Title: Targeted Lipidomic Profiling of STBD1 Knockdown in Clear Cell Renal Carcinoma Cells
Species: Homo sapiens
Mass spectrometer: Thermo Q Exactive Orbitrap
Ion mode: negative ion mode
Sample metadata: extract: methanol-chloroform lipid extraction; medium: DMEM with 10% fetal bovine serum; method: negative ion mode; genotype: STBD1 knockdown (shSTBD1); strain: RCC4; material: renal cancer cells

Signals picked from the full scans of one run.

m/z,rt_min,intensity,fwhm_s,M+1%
547.233,8.14,1.4e5,6,-
514.275,8.14,1.4e5,6,-
712.492,8.14,1.4e5,18,-
256.955,8.14,1.2e5,19,-
421.227,8.14,1.0e5,11,-
239.903,8.14,9.6e4,13,-
313.239,8.14,7.9e4,65,-
736.520,8.14,6.4e4,6,-
310.931,8.14,5.4e4,15,-
690.507,8.17,1.7e5,8,-
821.533,8.17,1.5e5,8,-
825.565,8.17,1.4e5,8,-
215.128,8.17,1.3e5,13,-
383.353,8.17,1.2e5,8,-
377.273,8.17,1.2e5,8,-
741.505,8.17,1.2e5,6,-
944.561,8.17,1.2e5,8,-
242.176,8.17,1.1e5,18,-
771.518,8.17,7.6e4,10,-
808.487,8.17,4.8e4,8,-
1489.169,8.20,7.6e4,8,-
283.170,8.20,5.1e4,16,-
231.931,8.22,1.4e5,16,-
621.306,8.22,1.2e5,8,-
899.565,8.25,1.9e5,11,-
1089.511,8.25,1.2e5,8,-
338.198,8.25,6.8e4,16,-
473.306,8.25,3.9e4,22,-
734.498,8.28,1.2e5,8,-
571.469,8.30,2.0e5,8,-
206.972,8.30,1.4e5,11,-
622.467,8.30,1.3e5,6,-
732.497,8.30,6.3e4,6,-
890.524,8.30,4.3e4,8,-
215.165,8.30,2.9e4,11,-
980.507,8.33,1.6e5,10,61
1508.090,8.33,1.2e5,10,122
850.483,8.33,9.5e4,8,-
906.503,8.33,9.1e4,11,-
508.473,8.33,8.5e4,8,-
1577.081,8.33,6.8e4,5,-
902.491,8.33,6.6e4,10,-
836.502,8.33,5.9e4,16,-
248.962,8.33,3.8e4,11,-
830.495,8.36,1.9e5,6,-
782.495,8.36,1.6e5,10,47
828.507,8.36,8.1e4,10,-
974.489,8.36,8.0e4,8,-
249.970,8.36,4.1e4,34,-
221.024,8.36,3.4e4,10,-
316.948,8.36,3.1e4,8,-
962.535,8.38,7.4e4,6,-
928.607,8.38,5.5e4,6,-
295.228,8.38,3.4e4,29,-
271.192,8.38,3.0e4,6,-
1452.043,8.41,1.3e5,7,101
840.576,8.41,7.5e4,13,-
381.280,8.41,3.9e4,13,-
856.511,8.44,1.9e5,11,53
832.510,8.44,7.6e4,8,-
726.509,8.44,4.4e4,8,-
662.476,8.47,1.9e5,8,42
255.233,8.47,5.2e4,34,-
780.482,8.49,1.7e5,6,-
534.489,8.49,1.7e5,5,-
992.741,8.49,1.2e5,6,-
843.480,8.49,9.3e4,6,70
779.488,8.49,8.2e4,6,-
988.550,8.49,7.9e4,10,-
1534.105,8.49,7.2e4,19,-
842.547,8.49,7.1e4,10,-
1544.094,8.49,4.8e4,14,-
242.943,8.49,4.7e4,18,-
1502.123,8.52,1.1e5,6,113
883.493,8.52,5.9e4,11,-
283.192,8.52,4.6e4,29,-
786.568,8.54,1.2e5,10,-
739.552,8.54,1.1e5,8,-
946.578,8.54,1.0e5,11,-
795.575,8.54,5.6e4,6,-
311.223,8.54,5.3e4,48,-
807.539,8.54,5.3e4,7,-
227.128,8.54,4.8e4,19,-
792.531,8.57,1.8e5,11,53
824.544,8.57,1.0e5,11,-
953.543,8.57,7.4e4,5,-
742.539,8.60,1.8e5,18,43
1006.523,8.60,1.3e5,13,47
904.608,8.60,1.2e5,10,-
756.480,8.60,1.2e5,10,-
860.518,8.60,1.0e5,10,-
1560.122,8.60,7.9e4,14,104
1074.509,8.60,5.5e4,11,-
854.521,8.60,5.5e4,21,-
256.955,8.60,5.3e4,16,-
932.518,8.60,4.8e4,18,-
928.507,8.60,4.7e4,11,-
1000.506,8.60,4.0e4,13,-
233.103,8.60,3.2e4,15,-
211.133,8.60,2.9e4,15,-
